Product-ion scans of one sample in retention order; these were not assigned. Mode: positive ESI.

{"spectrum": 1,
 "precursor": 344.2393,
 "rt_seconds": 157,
 "mz_array": [89.0633, 133.0913, 105.0376, 163.0814, 177.1185, 327.2132, 106.0403, 239.1581, 134.0936, 164.0814],
 "intensity_array": [1.00, 0.79, 0.63, 0.60, 0.21, 0.07, 0.05, 0.04, 0.04, 0.04]}

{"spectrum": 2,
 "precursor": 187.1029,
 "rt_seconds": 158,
 "mz_array": [95.0892, 123.0848, 105.0739, 81.0735, 79.0579, 67.0590, 105.0493, 95.0532, 93.0740, 96.0936],
 "intensity_array": [1.00, 0.66, 0.38, 0.31, 0.30, 0.15, 0.12, 0.11, 0.08, 0.08]}

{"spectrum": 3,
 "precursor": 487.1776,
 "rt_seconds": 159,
 "mz_array": [301.0836, 209.0858, 302.0851, 244.1378, 341.1940, 217.1401, 120.0851, 303.0817, 245.1376, 210.0895],
 "intensity_array": [1.00, 0.43, 0.13, 0.12, 0.10, 0.06, 0.06, 0.06, 0.05, 0.04]}

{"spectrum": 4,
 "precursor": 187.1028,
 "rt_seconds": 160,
 "mz_array": [95.0889, 123.0839, 81.0730, 105.0728, 79.0580, 95.0546, 77.0417, 91.0595, 105.0489, 124.0901],
 "intensity_array": [1.00, 0.60, 0.35, 0.30, 0.26, 0.15, 0.12, 0.11, 0.08, 0.08]}

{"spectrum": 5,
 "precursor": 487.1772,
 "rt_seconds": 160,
 "mz_array": [301.0836, 244.1373, 341.1932, 209.0860, 217.1410, 120.0847, 245.1392, 302.0859, 70.0688, 147.0806],
 "intensity_array": [1.00, 0.49, 0.39, 0.34, 0.25, 0.23, 0.16, 0.15, 0.12, 0.12]}

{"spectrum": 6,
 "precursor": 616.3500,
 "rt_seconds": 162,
 "mz_array": [337.1152, 356.2042, 228.1421, 243.1179, 371.2054, 258.1174, 101.0744, 389.2165, 485.2514, 86.1004],
 "intensity_array": [1.00, 0.74, 0.63, 0.56, 0.54, 0.45, 0.42, 0.41, 0.39, 0.36]}

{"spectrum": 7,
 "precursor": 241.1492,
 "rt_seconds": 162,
 "mz_array": [126.0596, 105.0380, 241.1487, 163.0798, 123.0841, 107.0904, 135.0843, 106.0407, 138.0598, 233.0796],
 "intensity_array": [1.00, 0.41, 0.18, 0.16, 0.13, 0.09, 0.08, 0.08, 0.06, 0.06]}

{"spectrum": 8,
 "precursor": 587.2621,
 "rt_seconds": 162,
 "mz_array": [341.1602, 389.1838, 551.2395, 263.1479, 407.1970, 342.1645, 264.1322, 569.2493, 307.1252, 426.1838],
 "intensity_array": [1.00, 0.31, 0.24, 0.23, 0.21, 0.20, 0.18, 0.14, 0.12, 0.10]}

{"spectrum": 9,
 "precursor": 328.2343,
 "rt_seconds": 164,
 "mz_array": [149.0647, 169.1393, 105.0375, 70.0687, 197.1360, 231.1789, 170.1433, 95.0533, 215.1503, 326.1751],
 "intensity_array": [1.00, 0.69, 0.45, 0.36, 0.11, 0.09, 0.09, 0.07, 0.05, 0.04]}

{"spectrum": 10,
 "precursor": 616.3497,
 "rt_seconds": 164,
 "mz_array": [337.1159, 371.2043, 243.1162, 228.1436, 356.2004, 338.1192, 540.0250, 132.1056, 485.2502, 389.2165],
 "intensity_array": [1.00, 0.27, 0.27, 0.25, 0.22, 0.19, 0.19, 0.14, 0.14, 0.13]}

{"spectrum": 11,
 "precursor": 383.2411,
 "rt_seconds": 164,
 "mz_array": [155.0871, 127.0910, 70.0690, 116.0746, 240.1781, 268.1754, 156.0897, 128.0943, 183.1547, 86.1007],
 "intensity_array": [1.00, 0.96, 0.11, 0.08, 0.08, 0.05, 0.05, 0.04, 0.03, 0.03]}

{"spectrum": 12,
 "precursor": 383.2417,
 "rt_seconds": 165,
 "mz_array": [155.0869, 127.0912, 70.0688, 240.1786, 116.0742, 128.0940, 156.0891, 268.1735, 86.0995, 183.1557],
 "intensity_array": [1.00, 0.99, 0.15, 0.07, 0.07, 0.06, 0.05, 0.05, 0.04, 0.04]}

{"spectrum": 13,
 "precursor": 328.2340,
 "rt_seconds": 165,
 "mz_array": [149.0658, 105.0383, 215.1462, 169.1386, 70.0686, 326.1802, 133.1065, 231.1765, 237.0946, 163.1306],
 "intensity_array": [1.00, 0.36, 0.24, 0.23, 0.16, 0.05, 0.05, 0.04, 0.04, 0.04]}

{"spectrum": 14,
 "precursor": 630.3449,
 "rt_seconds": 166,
 "mz_array": [244.1372, 630.3456, 245.1389, 391.2133, 217.1256, 197.1380, 147.0812, 387.2137, 369.2059, 411.2751],
 "intensity_array": [1.00, 0.32, 0.18, 0.12, 0.12, 0.11, 0.10, 0.08, 0.08, 0.07]}

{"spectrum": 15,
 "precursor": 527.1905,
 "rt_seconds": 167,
 "mz_array": [527.1915, 212.1247, 283.1606, 149.0645, 244.1377, 465.1870, 329.0934, 213.1293, 221.0863, 337.1151],
 "intensity_array": [1.00, 0.39, 0.37, 0.32, 0.24, 0.18, 0.17, 0.14, 0.14, 0.13]}

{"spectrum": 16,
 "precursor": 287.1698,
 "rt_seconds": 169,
 "mz_array": [167.0764, 214.1373, 186.1415, 70.0691, 107.0536, 163.0811, 169.1145, 135.0862, 116.0754, 127.0922],
 "intensity_array": [1.00, 0.41, 0.36, 0.28, 0.27, 0.23, 0.21, 0.20, 0.17, 0.14]}

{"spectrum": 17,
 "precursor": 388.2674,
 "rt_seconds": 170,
 "mz_array": [89.0634, 133.0910, 177.1179, 371.2399, 90.0675, 134.0966, 107.0718, 87.0477, 239.1579],
 "intensity_array": [1.00, 0.94, 0.30, 0.13, 0.05, 0.05, 0.04, 0.04, 0.03]}

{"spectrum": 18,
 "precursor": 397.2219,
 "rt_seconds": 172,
 "mz_array": [229.1631, 70.0687, 183.1560, 266.1208, 141.0713, 169.0687, 351.2164, 155.0867, 230.1712, 183.0847],
 "intensity_array": [1.00, 0.67, 0.52, 0.27, 0.21, 0.19, 0.17, 0.16, 0.13, 0.12]}

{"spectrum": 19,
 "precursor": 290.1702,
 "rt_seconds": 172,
 "mz_array": [244.1638, 88.0427, 98.1003, 144.1082, 245.1656, 116.1107, 73.0330, 101.0642, 175.0920, 216.1253],
 "intensity_array": [1.00, 0.91, 0.55, 0.52, 0.16, 0.11, 0.11, 0.08, 0.07, 0.07]}

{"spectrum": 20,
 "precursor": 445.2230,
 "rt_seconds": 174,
 "mz_array": [265.1534, 193.0933, 247.1426, 266.1568, 187.1194, 175.0817, 217.1310, 199.1194, 111.0486, 159.0870],
 "intensity_array": [1.00, 0.32, 0.21, 0.16, 0.12, 0.11, 0.10, 0.10, 0.10, 0.08]}

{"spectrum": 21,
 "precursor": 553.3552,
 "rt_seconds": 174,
 "mz_array": [244.1393, 337.1190, 211.1518, 239.1344, 323.1579, 550.2161, 147.0830, 183.1572, 551.2193, 283.1634],
 "intensity_array": [1.00, 0.39, 0.31, 0.24, 0.17, 0.12, 0.11, 0.10, 0.10, 0.10]}

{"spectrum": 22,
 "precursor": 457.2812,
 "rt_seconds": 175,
 "mz_array": [215.1470, 243.1426, 116.0754, 216.1510, 197.1359, 86.1005, 247.1217, 344.1740, 225.1286, 129.0720],
 "intensity_array": [1.00, 0.27, 0.18, 0.14, 0.11, 0.10, 0.08, 0.06, 0.06, 0.04]}

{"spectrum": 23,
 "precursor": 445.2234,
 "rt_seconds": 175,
 "mz_array": [265.1534, 193.0941, 233.0873, 247.1413, 175.0820, 159.1227, 187.1182, 213.1322, 266.1539, 217.1311],
 "intensity_array": [1.00, 0.34, 0.22, 0.16, 0.13, 0.10, 0.10, 0.10, 0.10, 0.10]}

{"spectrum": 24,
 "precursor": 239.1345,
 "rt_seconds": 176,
 "mz_array": [135.0504, 105.0384, 239.1335, 179.0767, 139.1290, 89.0424, 95.0534, 163.0820, 105.0747, 93.0753],
 "intensity_array": [1.00, 0.43, 0.41, 0.18, 0.17, 0.12, 0.08, 0.08, 0.07, 0.06]}

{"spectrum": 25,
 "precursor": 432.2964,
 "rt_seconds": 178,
 "mz_array": [133.0915, 89.0637, 177.1188, 415.2690, 134.0942, 303.0977, 221.1461, 151.0447, 371.2414, 90.0674],
 "intensity_array": [1.00, 0.61, 0.32, 0.19, 0.09, 0.09, 0.07, 0.06, 0.04, 0.04]}

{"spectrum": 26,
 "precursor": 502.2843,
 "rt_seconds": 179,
 "mz_array": [240.1438, 387.2173, 129.1071, 116.0757, 120.0860, 369.2059, 359.2213, 263.1496, 137.0663, 222.1330],
 "intensity_array": [1.00, 0.99, 0.90, 0.84, 0.64, 0.54, 0.51, 0.48, 0.38, 0.37]}

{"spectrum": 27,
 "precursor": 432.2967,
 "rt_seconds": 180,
 "mz_array": [133.0912, 89.0638, 177.1194, 415.2708, 134.0955, 221.1478, 249.0747, 87.0485, 231.0616, 303.0985],
 "intensity_array": [1.00, 0.94, 0.28, 0.10, 0.06, 0.06, 0.06, 0.06, 0.05, 0.04]}

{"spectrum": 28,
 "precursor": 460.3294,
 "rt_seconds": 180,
 "mz_array": [305.1022, 249.0746, 231.0632, 287.0919, 306.1063, 247.0947, 213.0515, 247.1225, 271.1249, 232.0659],
 "intensity_array": [1.00, 0.53, 0.42, 0.30, 0.13, 0.11, 0.11, 0.09, 0.06, 0.06]}

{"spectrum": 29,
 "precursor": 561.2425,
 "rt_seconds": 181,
 "mz_array": [387.1476, 249.0746, 231.0632, 337.1180, 388.1504, 213.0515, 250.0779, 405.1571, 232.0649, 389.1527],
 "intensity_array": [1.00, 0.98, 0.46, 0.23, 0.14, 0.10, 0.08, 0.07, 0.04, 0.04]}

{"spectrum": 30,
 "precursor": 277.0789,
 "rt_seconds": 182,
 "mz_array": [120.0859, 216.1383, 204.0521, 145.0564, 202.1152, 277.0768, 231.0647, 137.1018, 99.0489, 123.1222],
 "intensity_array": [1.00, 0.22, 0.15, 0.13, 0.13, 0.09, 0.09, 0.09, 0.09, 0.08]}

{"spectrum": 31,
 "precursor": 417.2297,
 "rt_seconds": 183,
 "mz_array": [155.0881, 127.0919, 120.0853, 116.0745, 70.0693, 156.0894, 302.1644, 217.1432, 128.0942, 235.0941],
 "intensity_array": [1.00, 0.92, 0.18, 0.13, 0.11, 0.09, 0.09, 0.06, 0.05, 0.04]}

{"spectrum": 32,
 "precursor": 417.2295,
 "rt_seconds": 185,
 "mz_array": [155.0881, 127.0920, 120.0857, 116.0757, 70.0695, 235.0954, 302.1597, 217.1412, 217.0834, 156.0917],
 "intensity_array": [1.00, 1.00, 0.17, 0.12, 0.12, 0.10, 0.10, 0.09, 0.08, 0.08]}

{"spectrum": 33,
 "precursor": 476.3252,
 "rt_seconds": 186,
 "mz_array": [133.0916, 229.1640, 89.0640, 177.1197, 171.0841, 219.0892, 459.2971, 70.0688, 230.1677, 134.0957],
 "intensity_array": [1.00, 0.88, 0.80, 0.41, 0.39, 0.18, 0.17, 0.13, 0.13, 0.08]}

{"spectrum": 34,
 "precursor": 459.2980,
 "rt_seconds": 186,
 "mz_array": [89.0640, 133.0918, 177.1202, 87.0480, 134.0931, 233.0908, 149.0649, 249.1260, 251.1386, 250.1254],
 "intensity_array": [1.00, 0.83, 0.22, 0.07, 0.06, 0.05, 0.05, 0.05, 0.05, 0.04]}

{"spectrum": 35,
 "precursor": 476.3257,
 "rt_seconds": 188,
 "mz_array": [133.0920, 89.0645, 229.1640, 171.0832, 177.1201, 260.1259, 70.0686, 267.1670, 219.0890, 459.2935],
 "intensity_array": [1.00, 0.87, 0.64, 0.32, 0.31, 0.23, 0.18, 0.16, 0.14, 0.13]}

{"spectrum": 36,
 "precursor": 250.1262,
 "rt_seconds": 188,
 "mz_array": [159.0879, 129.0758, 157.0712, 170.0803, 141.0754, 203.0780, 144.0635, 128.0679, 204.0865, 187.0841],
 "intensity_array": [1.00, 0.73, 0.68, 0.51, 0.50, 0.48, 0.47, 0.46, 0.44, 0.42]}

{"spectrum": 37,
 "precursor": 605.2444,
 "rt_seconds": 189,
 "mz_array": [605.2440, 365.1509, 249.1229, 250.1266, 337.1180, 251.1271, 445.2020, 293.1472, 291.1313, 181.0556],
 "intensity_array": [1.00, 0.20, 0.16, 0.07, 0.06, 0.05, 0.05, 0.04, 0.04, 0.03]}

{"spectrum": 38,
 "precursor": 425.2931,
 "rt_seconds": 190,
 "mz_array": [211.1534, 169.1406, 183.1572, 197.1368, 116.0758, 70.0687, 310.2256, 312.2053, 215.1481, 212.1573],
 "intensity_array": [1.00, 0.84, 0.66, 0.49, 0.27, 0.20, 0.18, 0.14, 0.12, 0.11]}

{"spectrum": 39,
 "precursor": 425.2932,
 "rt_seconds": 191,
 "mz_array": [211.1531, 169.1405, 183.1573, 197.1364, 116.0759, 70.0693, 310.2253, 215.1487, 86.1006, 212.1562],
 "intensity_array": [1.00, 1.00, 0.67, 0.48, 0.33, 0.26, 0.18, 0.15, 0.15, 0.13]}

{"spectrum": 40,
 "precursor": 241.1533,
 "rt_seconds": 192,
 "mz_array": [125.1128, 239.1857, 105.0384, 126.1159, 82.0563, 96.0719, 154.0795, 120.0859, 95.0545, 215.0331],
 "intensity_array": [1.00, 0.86, 0.10, 0.08, 0.07, 0.06, 0.06, 0.05, 0.04, 0.03]}

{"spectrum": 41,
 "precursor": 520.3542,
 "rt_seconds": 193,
 "mz_array": [133.0918, 89.0642, 177.1200, 503.3267, 221.1491, 134.0961, 87.0489, 131.0757, 90.0680, 337.1191],
 "intensity_array": [1.00, 0.73, 0.41, 0.17, 0.07, 0.07, 0.05, 0.04, 0.04, 0.04]}

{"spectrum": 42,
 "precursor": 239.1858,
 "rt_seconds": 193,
 "mz_array": [125.1127, 239.1859, 82.0566, 126.1161, 105.0380, 140.0641],
 "intensity_array": [1.00, 0.90, 0.08, 0.06, 0.04, 0.03]}

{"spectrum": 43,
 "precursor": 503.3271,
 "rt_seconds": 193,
 "mz_array": [89.0645, 133.0921, 177.1204, 177.0268, 261.1189, 267.1684, 265.1512, 277.0816, 251.1415, 272.1251],
 "intensity_array": [1.00, 0.88, 0.25, 0.13, 0.12, 0.08, 0.08, 0.07, 0.07, 0.07]}

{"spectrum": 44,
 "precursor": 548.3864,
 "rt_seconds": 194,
 "mz_array": [337.1183, 199.1895, 86.1005, 338.1243, 110.0763, 464.2411, 307.1625, 266.1339, 133.0923, 233.0890],
 "intensity_array": [1.00, 0.34, 0.28, 0.16, 0.15, 0.12, 0.11, 0.11, 0.11, 0.10]}

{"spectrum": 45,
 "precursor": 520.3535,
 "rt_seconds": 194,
 "mz_array": [133.0928, 89.0645, 177.1197, 265.1496, 293.1492, 503.3199, 307.1643, 267.1686, 103.0427, 281.1490],
 "intensity_array": [1.00, 0.88, 0.55, 0.16, 0.15, 0.14, 0.14, 0.13, 0.12, 0.12]}

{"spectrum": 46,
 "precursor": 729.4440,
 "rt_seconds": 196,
 "mz_array": [243.1193, 729.4436, 372.1682, 598.3438, 199.1890, 227.1855, 341.2331, 469.2964, 503.2668, 358.2609],
 "intensity_array": [1.00, 0.76, 0.56, 0.54, 0.53, 0.49, 0.42, 0.41, 0.37, 0.35]}

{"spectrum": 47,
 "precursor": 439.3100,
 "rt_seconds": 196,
 "mz_array": [229.1651, 326.2210, 183.1580, 211.1530, 70.0698, 230.1678, 327.2242, 86.1009, 126.0604, 98.0644],
 "intensity_array": [1.00, 0.78, 0.23, 0.16, 0.15, 0.13, 0.13, 0.10, 0.10, 0.08]}

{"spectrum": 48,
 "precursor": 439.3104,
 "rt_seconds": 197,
 "mz_array": [229.1650, 326.2217, 183.1577, 70.0690, 211.1537, 327.2244, 86.1010, 230.1677, 126.0606, 98.0646],
 "intensity_array": [1.00, 0.75, 0.19, 0.18, 0.17, 0.14, 0.12, 0.12, 0.11, 0.09]}

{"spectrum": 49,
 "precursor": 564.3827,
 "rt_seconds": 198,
 "mz_array": [133.0922, 89.0642, 177.1205, 547.3557, 134.0960, 221.1468, 548.3586, 337.1182, 87.0480, 279.1369],
 "intensity_array": [1.00, 0.53, 0.44, 0.20, 0.09, 0.08, 0.06, 0.05, 0.05, 0.05]}

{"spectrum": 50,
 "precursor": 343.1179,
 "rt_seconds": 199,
 "mz_array": [181.0577, 163.0822, 105.0385, 140.0528, 341.2150, 164.0861, 153.0609, 182.0610, 86.1008, 106.0406],
 "intensity_array": [1.00, 0.72, 0.68, 0.10, 0.10, 0.08, 0.06, 0.06, 0.05, 0.05]}

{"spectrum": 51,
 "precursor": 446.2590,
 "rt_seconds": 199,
 "mz_array": [86.1010, 131.1239, 315.1595, 188.0792, 270.1357, 208.1057, 242.1603, 316.1440, 205.1064, 225.1321],
 "intensity_array": [1.00, 0.99, 0.73, 0.72, 0.34, 0.34, 0.32, 0.28, 0.27, 0.25]}

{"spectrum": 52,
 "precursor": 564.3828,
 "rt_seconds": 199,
 "mz_array": [133.0920, 89.0642, 177.1200, 319.1203, 337.1194, 249.1224, 267.1680, 307.1651, 547.3560, 261.0540],
 "intensity_array": [1.00, 0.54, 0.33, 0.26, 0.25, 0.22, 0.17, 0.14, 0.13, 0.12]}

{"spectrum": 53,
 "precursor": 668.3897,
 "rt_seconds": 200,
 "mz_array": [229.1651, 212.1127, 440.2697, 230.1682, 441.2725, 184.1164, 201.1324, 343.2134, 213.1153, 309.1603],
 "intensity_array": [1.00, 0.57, 0.47, 0.12, 0.12, 0.11, 0.10, 0.09, 0.07, 0.07]}

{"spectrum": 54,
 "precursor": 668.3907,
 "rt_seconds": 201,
 "mz_array": [229.1651, 212.1128, 440.2708, 230.1690, 201.1321, 441.2704, 184.1160, 195.0854, 343.2120, 423.2428],
 "intensity_array": [1.00, 0.64, 0.40, 0.13, 0.12, 0.12, 0.11, 0.08, 0.08, 0.06]}

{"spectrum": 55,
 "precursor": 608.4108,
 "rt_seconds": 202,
 "mz_array": [133.0924, 89.0645, 177.1201, 267.1695, 591.3846, 221.1482, 608.4120, 592.3870, 365.1532, 175.1050],
 "intensity_array": [1.00, 0.54, 0.42, 0.24, 0.21, 0.10, 0.09, 0.07, 0.06, 0.06]}

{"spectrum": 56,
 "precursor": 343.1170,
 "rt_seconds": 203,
 "mz_array": [105.0388, 163.0833, 181.0578, 149.0303, 140.0547, 137.0655, 299.1086, 106.0408, 198.1946, 95.0540],
 "intensity_array": [1.00, 0.94, 0.81, 0.25, 0.13, 0.12, 0.10, 0.10, 0.08, 0.07]}

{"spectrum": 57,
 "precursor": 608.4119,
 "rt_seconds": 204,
 "mz_array": [267.1693, 133.0922, 89.0643, 177.1197, 268.1717, 365.1550, 591.3853, 367.1898, 367.2281, 608.4098],
 "intensity_array": [1.00, 0.46, 0.31, 0.18, 0.14, 0.12, 0.06, 0.05, 0.04, 0.04]}

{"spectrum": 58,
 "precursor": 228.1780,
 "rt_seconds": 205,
 "mz_array": [109.1064, 151.1189, 123.0867, 133.1070, 95.0903, 107.0916, 97.0694, 105.0761, 125.1025, 149.1398],
 "intensity_array": [1.00, 0.92, 0.74, 0.55, 0.45, 0.43, 0.40, 0.35, 0.28, 0.27]}

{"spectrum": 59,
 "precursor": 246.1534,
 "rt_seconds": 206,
 "mz_array": [97.1061, 125.1023, 107.0907, 83.0894, 81.0745, 79.0592, 135.0879, 171.1104, 189.1190, 126.1072],
 "intensity_array": [1.00, 0.91, 0.56, 0.47, 0.34, 0.33, 0.27, 0.24, 0.21, 0.17]}

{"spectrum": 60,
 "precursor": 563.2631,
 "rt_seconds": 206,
 "mz_array": [319.1212, 301.1101, 263.0925, 245.0810, 320.1247, 563.2615, 247.1054, 302.1129, 267.1695, 227.0700],
 "intensity_array": [1.00, 0.31, 0.24, 0.14, 0.12, 0.06, 0.06, 0.05, 0.05, 0.03]}

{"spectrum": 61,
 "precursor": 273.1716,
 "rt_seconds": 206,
 "mz_array": [273.1718, 125.1136, 103.0598, 107.0539, 151.0779, 131.0554, 126.1170, 245.0808, 105.0755, 140.0642],
 "intensity_array": [1.00, 0.99, 0.36, 0.26, 0.15, 0.15, 0.09, 0.09, 0.08, 0.08]}

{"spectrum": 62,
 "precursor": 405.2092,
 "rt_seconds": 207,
 "mz_array": [167.0781, 193.0951, 168.0815, 163.0833, 161.0665, 181.0941, 133.0711, 131.0567, 233.1273, 219.1109],
 "intensity_array": [1.00, 0.11, 0.10, 0.10, 0.06, 0.05, 0.04, 0.04, 0.03, 0.03]}

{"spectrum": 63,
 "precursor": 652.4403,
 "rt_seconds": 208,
 "mz_array": [133.0925, 337.1202, 89.0643, 177.1207, 635.4134, 652.4419, 221.1494, 338.1243, 636.4186, 134.0956],
 "intensity_array": [1.00, 0.54, 0.50, 0.41, 0.21, 0.12, 0.10, 0.08, 0.06, 0.06]}

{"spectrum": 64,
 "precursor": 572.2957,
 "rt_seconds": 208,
 "mz_array": [167.0786, 193.0949, 163.0835, 405.2085, 387.1987, 355.1721, 337.1201, 168.0810, 181.0947, 307.1665],
 "intensity_array": [1.00, 0.19, 0.15, 0.14, 0.13, 0.11, 0.10, 0.10, 0.09, 0.08]}

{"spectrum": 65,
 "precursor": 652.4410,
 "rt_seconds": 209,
 "mz_array": [337.1199, 133.0922, 89.0645, 338.1234, 177.1209, 307.1660, 635.4121, 353.2053],
 "intensity_array": [1.00, 0.26, 0.19, 0.18, 0.12, 0.10, 0.05, 0.03]}

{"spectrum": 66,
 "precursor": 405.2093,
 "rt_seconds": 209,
 "mz_array": [167.0782, 163.0838, 149.0686, 233.0889, 247.0992, 181.0616, 168.0812, 193.0956, 217.0870, 105.0382],
 "intensity_array": [1.00, 0.11, 0.09, 0.08, 0.08, 0.08, 0.07, 0.06, 0.06, 0.06]}

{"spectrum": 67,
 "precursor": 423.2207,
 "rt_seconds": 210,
 "mz_array": [167.0782, 174.0712, 173.0685, 168.0828, 218.1000, 217.0963, 206.1000, 423.2161, 205.0954, 161.0684],
 "intensity_array": [1.00, 0.22, 0.16, 0.15, 0.14, 0.13, 0.13, 0.13, 0.10, 0.10]}

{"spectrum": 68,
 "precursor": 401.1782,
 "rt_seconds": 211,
 "mz_array": [167.0785, 211.1038, 217.0968, 315.1005, 263.0919, 245.0826, 330.1255, 383.1776, 247.1078, 291.1164],
 "intensity_array": [1.00, 0.90, 0.86, 0.59, 0.51, 0.43, 0.40, 0.36, 0.30, 0.22]}

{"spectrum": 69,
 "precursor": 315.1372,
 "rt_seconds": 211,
 "mz_array": [149.0671, 105.0391, 245.0817, 150.0700, 263.0930, 227.0695],
 "intensity_array": [1.00, 0.37, 0.10, 0.09, 0.09, 0.04]}

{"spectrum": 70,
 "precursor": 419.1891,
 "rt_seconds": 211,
 "mz_array": [173.0680, 205.0955, 217.0963, 167.0786, 383.1820, 190.0724, 233.0872, 315.1021, 145.0725, 263.0928],
 "intensity_array": [1.00, 0.84, 0.76, 0.64, 0.60, 0.43, 0.33, 0.33, 0.29, 0.27]}

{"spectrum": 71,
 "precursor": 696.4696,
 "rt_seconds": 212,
 "mz_array": [133.0928, 89.0648, 177.1212, 679.4424, 696.4701, 511.2473, 221.1483, 131.0775, 134.0956, 680.4445],
 "intensity_array": [1.00, 0.54, 0.40, 0.20, 0.16, 0.13, 0.11, 0.07, 0.06, 0.06]}

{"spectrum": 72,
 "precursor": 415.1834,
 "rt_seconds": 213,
 "mz_array": [263.0929, 245.0813, 227.0703, 264.0962, 246.0845, 415.1851, 209.0574, 281.1080, 189.0523],
 "intensity_array": [1.00, 0.98, 0.26, 0.10, 0.08, 0.07, 0.06, 0.05, 0.04]}

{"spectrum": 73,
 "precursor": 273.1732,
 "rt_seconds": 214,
 "mz_array": [159.1001, 273.1729, 160.1033, 81.0496, 144.0878, 245.0829],
 "intensity_array": [1.00, 0.85, 0.10, 0.05, 0.04, 0.03]}

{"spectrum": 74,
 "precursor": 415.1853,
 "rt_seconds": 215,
 "mz_array": [263.0920, 245.0803, 205.0961, 173.0686, 227.0689, 167.0783, 217.0947, 145.0728, 413.2805, 190.0706],
 "intensity_array": [1.00, 0.89, 0.35, 0.26, 0.25, 0.22, 0.19, 0.17, 0.15, 0.13]}

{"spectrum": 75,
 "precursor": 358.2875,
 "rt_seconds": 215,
 "mz_array": [86.1014, 199.1905, 245.1981, 105.0394, 163.0844, 227.1865, 132.1082, 200.1936, 87.1048],
 "intensity_array": [1.00, 0.44, 0.17, 0.10, 0.09, 0.06, 0.06, 0.06, 0.04]}

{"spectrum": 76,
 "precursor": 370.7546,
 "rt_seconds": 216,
 "mz_array": [89.0650, 133.0932, 369.2528, 102.0739, 109.1077, 177.1182, 226.1906, 351.2439, 193.1698, 87.0506],
 "intensity_array": [1.00, 0.78, 0.35, 0.23, 0.22, 0.18, 0.18, 0.17, 0.16, 0.15]}

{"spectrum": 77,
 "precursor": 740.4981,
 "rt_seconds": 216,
 "mz_array": [133.0929, 89.0649, 177.1212, 498.2253, 740.4994, 268.1100, 723.4716, 498.7279, 107.0549, 221.1497],
 "intensity_array": [1.00, 0.45, 0.43, 0.30, 0.23, 0.22, 0.20, 0.19, 0.14, 0.11]}

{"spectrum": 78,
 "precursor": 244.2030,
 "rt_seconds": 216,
 "mz_array": [198.1954, 142.1303, 156.1467, 95.0906, 199.2004, 121.1061, 93.0743, 124.1181, 114.1340, 180.1836],
 "intensity_array": [1.00, 0.31, 0.23, 0.15, 0.07, 0.07, 0.07, 0.07, 0.06, 0.05]}

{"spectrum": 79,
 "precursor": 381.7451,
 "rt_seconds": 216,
 "mz_array": [89.0638, 107.0550, 133.0926, 379.2238, 277.1116, 159.0043, 251.0932, 359.1976, 174.0815, 177.1183],
 "intensity_array": [1.00, 0.95, 0.81, 0.39, 0.38, 0.36, 0.35, 0.35, 0.27, 0.26]}

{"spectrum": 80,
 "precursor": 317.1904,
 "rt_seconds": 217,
 "mz_array": [107.0548, 149.0674, 105.0392, 133.0716, 147.0883, 150.0704, 108.0579, 187.1216, 145.0721, 161.1051],
 "intensity_array": [1.00, 0.71, 0.29, 0.23, 0.09, 0.08, 0.08, 0.06, 0.06, 0.05]}

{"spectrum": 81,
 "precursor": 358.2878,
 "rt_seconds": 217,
 "mz_array": [86.1013, 163.0837, 105.0389, 199.1918, 245.1975, 107.0534, 200.1911, 205.0611, 137.1024, 132.1093],
 "intensity_array": [1.00, 0.57, 0.52, 0.39, 0.17, 0.09, 0.09, 0.08, 0.06, 0.06]}

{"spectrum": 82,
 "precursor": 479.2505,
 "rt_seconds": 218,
 "mz_array": [107.0549, 187.1214, 133.0716, 281.1667, 147.0883, 149.0680, 161.1053, 108.0569, 145.0720, 267.1676],
 "intensity_array": [1.00, 0.33, 0.25, 0.16, 0.14, 0.10, 0.08, 0.08, 0.07, 0.06]}

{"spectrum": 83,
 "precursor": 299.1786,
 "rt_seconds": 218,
 "mz_array": [107.0544, 149.0667, 209.1289, 131.0557, 125.0649, 249.1629, 297.1794, 149.1018, 97.0700, 123.0861],
 "intensity_array": [1.00, 0.55, 0.51, 0.35, 0.21, 0.21, 0.16, 0.13, 0.13, 0.12]}

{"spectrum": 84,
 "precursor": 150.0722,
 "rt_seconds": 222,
 "mz_array": [105.0413, 95.0554, 77.0440, 106.0450],
 "intensity_array": [1.00, 0.29, 0.23, 0.09]}

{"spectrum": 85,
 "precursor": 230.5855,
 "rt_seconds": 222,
 "mz_array": [105.0403, 149.0688, 215.0356, 197.0241, 179.0123, 106.0434, 95.0552, 161.0009, 150.0724, 77.0440],
 "intensity_array": [1.00, 0.61, 0.52, 0.34, 0.20, 0.11, 0.10, 0.09, 0.08, 0.07]}

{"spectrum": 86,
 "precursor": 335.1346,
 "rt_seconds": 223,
 "mz_array": [230.0839, 105.0401, 215.0354, 285.0812, 197.0240, 267.0699, 179.0126, 163.0377, 149.0690, 207.0664],
 "intensity_array": [1.00, 0.87, 0.58, 0.50, 0.40, 0.36, 0.23, 0.20, 0.19, 0.15]}

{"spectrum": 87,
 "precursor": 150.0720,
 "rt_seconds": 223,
 "mz_array": [105.0414, 95.0552, 77.0440, 106.0450],
 "intensity_array": [1.00, 0.30, 0.24, 0.08]}

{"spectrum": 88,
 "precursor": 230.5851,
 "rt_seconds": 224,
 "mz_array": [105.0404, 215.0356, 149.0687, 197.0238, 179.0123, 95.0549, 106.0433, 161.0013, 150.0722, 77.0440],
 "intensity_array": [1.00, 0.59, 0.57, 0.41, 0.22, 0.11, 0.11, 0.09, 0.08, 0.07]}

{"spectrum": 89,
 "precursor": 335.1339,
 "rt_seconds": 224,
 "mz_array": [105.0401, 230.0838, 215.0354, 285.0810, 197.0239, 267.0696, 149.0690, 179.0124, 163.0373, 181.0490],
 "intensity_array": [1.00, 0.98, 0.68, 0.54, 0.42, 0.37, 0.25, 0.24, 0.21, 0.17]}

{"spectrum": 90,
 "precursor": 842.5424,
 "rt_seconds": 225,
 "mz_array": [842.5421, 227.1879, 243.1221, 199.1913, 356.2124, 372.1720, 503.2725, 582.3923, 711.4406, 454.3264],
 "intensity_array": [1.00, 0.63, 0.48, 0.35, 0.32, 0.31, 0.31, 0.29, 0.28, 0.25]}

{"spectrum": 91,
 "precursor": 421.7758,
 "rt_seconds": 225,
 "mz_array": [149.0681, 105.0396, 211.1085, 150.0717, 86.1012, 199.1920, 227.1883, 247.0980],
 "intensity_array": [1.00, 0.24, 0.16, 0.12, 0.06, 0.04, 0.04, 0.04]}

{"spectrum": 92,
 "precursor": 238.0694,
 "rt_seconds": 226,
 "mz_array": [105.0399, 150.9930, 169.0048, 149.0688, 95.0561, 212.9958, 106.0451, 195.0182, 133.1099, 215.0326],
 "intensity_array": [1.00, 0.61, 0.32, 0.23, 0.17, 0.12, 0.10, 0.09, 0.08, 0.06]}

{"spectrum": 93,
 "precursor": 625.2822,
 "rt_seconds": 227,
 "mz_array": [181.0595, 622.0609, 265.1576, 623.0641, 182.0633, 199.0710, 343.1216, 540.0342, 325.1085, 247.1461],
 "intensity_array": [1.00, 0.56, 0.19, 0.14, 0.10, 0.07, 0.07, 0.06, 0.06, 0.03]}

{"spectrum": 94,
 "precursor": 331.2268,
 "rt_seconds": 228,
 "mz_array": [331.2268, 149.0679, 105.0394, 150.0714, 329.2086, 230.0819, 215.0356, 285.0800, 197.0237, 267.0706],
 "intensity_array": [1.00, 0.81, 0.31, 0.09, 0.07, 0.07, 0.07, 0.05, 0.05, 0.04]}

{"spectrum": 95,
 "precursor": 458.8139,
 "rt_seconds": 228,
 "mz_array": [133.0931, 89.0652, 233.0916, 177.1221, 149.0678, 251.1763, 124.0876, 247.0697, 102.0737, 87.0494],
 "intensity_array": [1.00, 0.70, 0.68, 0.32, 0.20, 0.19, 0.19, 0.17, 0.15, 0.12]}

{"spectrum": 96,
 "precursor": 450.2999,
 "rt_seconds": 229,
 "mz_array": [89.0650, 133.0935, 102.0735, 73.0332, 177.1230, 105.0400, 124.0883, 149.0683, 233.0909, 87.0498],
 "intensity_array": [1.00, 0.74, 0.25, 0.24, 0.22, 0.18, 0.16, 0.15, 0.14, 0.14]}

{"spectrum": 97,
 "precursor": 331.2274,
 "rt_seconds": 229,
 "mz_array": [149.0685, 331.2267, 105.0397, 150.0725, 215.0339, 329.2132, 285.0817, 230.0838, 197.0234],
 "intensity_array": [1.00, 0.53, 0.27, 0.08, 0.06, 0.05, 0.04, 0.04, 0.03]}

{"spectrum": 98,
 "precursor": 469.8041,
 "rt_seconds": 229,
 "mz_array": [133.0941, 89.0654, 177.1217, 261.1245, 467.2843, 102.0738, 144.0855, 124.0882, 233.0894, 447.2593],
 "intensity_array": [1.00, 0.68, 0.50, 0.23, 0.21, 0.16, 0.15, 0.15, 0.14, 0.10]}

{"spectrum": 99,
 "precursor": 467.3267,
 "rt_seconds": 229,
 "mz_array": [133.0931, 89.0656, 177.1227, 261.1223, 465.2645, 155.1076, 233.0882, 144.0853, 124.0870, 465.3042],
 "intensity_array": [1.00, 0.80, 0.61, 0.19, 0.14, 0.14, 0.13, 0.13, 0.12, 0.11]}

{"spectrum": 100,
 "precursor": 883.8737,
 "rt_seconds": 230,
 "mz_array": [572.3609, 862.5247, 205.1299, 280.1811, 729.4432, 572.8625, 169.1432, 199.1919, 589.3527, 230.1265],
 "intensity_array": [1.00, 0.94, 0.94, 0.91, 0.80, 0.71, 0.68, 0.67, 0.65, 0.64]}

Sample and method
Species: Homo sapiens
MS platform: maXis
Preparation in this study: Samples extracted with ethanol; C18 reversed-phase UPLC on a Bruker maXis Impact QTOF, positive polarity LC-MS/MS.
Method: C18 RP-UPLC maXis Impact positive mode
Clinical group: healthy late preterm infant
Material: oral cavity swab
MassIVE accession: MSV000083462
